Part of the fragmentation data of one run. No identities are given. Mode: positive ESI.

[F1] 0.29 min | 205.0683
56.965 : 3
82.945 : 2
84.960 : 100
90.977 : 6
102.970 : 26
116.986 : 2
120.981 : 14
148.899 : 20
166.910 : 22
176.894 : 4
184.920 : 22
194.904 : 15
202.930 : 2
205.068 : 29

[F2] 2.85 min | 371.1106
104.027 : 4
107.049 : 4
137.060 : 11
167.070 : 12
268.093 : 4
293.115 : 5
321.111 : 5
353.139 : 5
356.089 : 5
371.110 : 100

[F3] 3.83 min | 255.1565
65.009 : 3
81.070 : 3
181.050 : 4
213.110 : 7
222.796 : 3
227.006 : 3
227.070 : 6
255.156 : 100

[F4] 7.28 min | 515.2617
82.885 : 3
89.059 : 4
142.939 : 18
395.313 : 5
515.262 : 100

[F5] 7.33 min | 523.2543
59.050 : 10
63.973 : 4
89.060 : 10
93.897 : 5
104.003 : 5
117.091 : 5
189.110 : 5
193.896 : 4
196.107 : 4
523.254 : 100

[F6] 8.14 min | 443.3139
55.055 : 9
57.070 : 9
69.070 : 22
81.070 : 18
83.086 : 33
95.085 : 13
97.101 : 8
107.086 : 10
109.101 : 9
133.101 : 9
135.117 : 8
161.133 : 7
163.148 : 7
443.311 : 100

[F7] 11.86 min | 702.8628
59.989 : 3
65.906 : 3
90.977 : 44
135.132 : 3
158.964 : 58
161.125 : 4
226.952 : 100
294.941 : 4
362.926 : 10
412.930 : 4
647.537 : 4

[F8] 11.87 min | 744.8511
64.978 : 45
90.977 : 6
91.869 : 4
97.097 : 3
200.952 : 100
336.927 : 24
685.977 : 4

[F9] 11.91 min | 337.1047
61.887 : 1
64.978 : 100
90.977 : 2
200.011 : 2
200.952 : 15
263.847 : 2
337.104 : 17

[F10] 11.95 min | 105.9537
60.987 : 5
64.928 : 63
78.997 : 14
97.008 : 100
99.003 : 11
100.999 : 1
105.954 : 1

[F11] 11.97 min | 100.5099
55.935 : 1
56.943 : 1
57.935 : 17
58.933 : 2
58.943 : 6
59.061 : 4
59.931 : 100
72.937 : 28
74.935 : 1
75.946 : 8
89.002 : 25
90.948 : 18
93.956 : 8
98.007 : 14

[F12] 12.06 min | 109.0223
51.940 : 3
67.935 : 100
68.943 : 4
70.942 : 1
72.937 : 4
77.001 : 5
85.945 : 6
86.006 : 34
88.952 : 1
90.948 : 3
95.012 : 3
103.956 : 3

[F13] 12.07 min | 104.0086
58.066 : 2
60.958 : 1
60.987 : 5
62.929 : 53
78.997 : 14
97.008 : 100
99.003 : 7

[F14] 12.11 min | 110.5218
69.934 : 2
72.937 : 4
77.999 : 15
87.004 : 100
88.004 : 15
90.948 : 4
96.009 : 8
97.009 : 6
99.013 : 1
108.958 : 3

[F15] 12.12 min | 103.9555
58.066 : 2
60.987 : 5
62.929 : 34
78.997 : 15
97.008 : 100
99.003 : 8

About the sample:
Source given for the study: environmental samples
MS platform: Q Exactive
Preparation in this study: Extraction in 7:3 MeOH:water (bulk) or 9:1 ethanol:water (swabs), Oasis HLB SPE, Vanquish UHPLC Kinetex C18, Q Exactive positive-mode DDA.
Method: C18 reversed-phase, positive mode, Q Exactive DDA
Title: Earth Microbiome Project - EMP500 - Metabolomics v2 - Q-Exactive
